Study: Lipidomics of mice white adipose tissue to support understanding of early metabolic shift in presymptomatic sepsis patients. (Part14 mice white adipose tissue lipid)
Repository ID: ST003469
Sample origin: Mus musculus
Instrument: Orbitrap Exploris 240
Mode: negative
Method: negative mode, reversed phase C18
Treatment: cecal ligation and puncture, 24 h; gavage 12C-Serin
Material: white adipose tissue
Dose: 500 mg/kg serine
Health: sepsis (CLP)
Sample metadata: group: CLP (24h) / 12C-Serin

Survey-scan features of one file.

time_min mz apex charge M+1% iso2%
8.11 1102.133 2.0e5 1 74 -
8.11 507.121 2.0e5 1 41 -
8.11 1111.107 1.9e5 - - -
8.11 463.114 1.2e5 - - -
8.11 741.159 1.2e5 - - -
8.11 999.120 1.0e5 - - -
8.12 1019.221 6.0e5 1 85 -
8.12 240.059 5.0e5 - - -
8.12 1047.116 3.1e5 - - -
8.12 224.028 3.0e5 - - -
8.12 1054.097 2.5e5 - - -
8.12 1065.210 2.1e5 1 82 87
8.12 976.232 1.8e5 - - -
8.12 995.125 1.8e5 - - -
8.12 579.070 1.4e5 1 60 -
8.12 1081.115 1.3e5 - - -
8.12 742.160 1.1e5 - - -
8.12 227.496 9.0e4 - - -
8.13 1026.194 7.5e5 - - -
8.13 1069.066 5.3e5 - - -
8.13 241.056 4.1e5 - - -
8.13 1091.105 3.8e5 - - -
8.13 980.228 2.1e5 1 77 -
8.13 1118.138 2.1e5 1 79 -
8.13 1005.153 1.4e5 - - -
8.13 1085.131 1.3e5 1 95 77
8.13 669.119 1.0e5 - - -
8.13 418.894 1.0e5 - - -
8.13 456.861 9.7e4 - - -
8.13 1092.175 9.1e4 - - -
8.14 1092.105 4.7e5 1 76 -
8.14 1066.067 4.6e5 1 84 -
8.14 461.116 4.3e5 1 43 -
8.14 203.074 2.1e5 - - -
8.14 996.125 2.0e5 - - -
8.14 976.130 1.9e5 - - -
8.14 1006.153 1.7e5 - - -
8.14 1089.184 1.6e5 1 84 -
8.14 995.198 1.6e5 1 82 -
8.14 1095.099 1.4e5 - - -
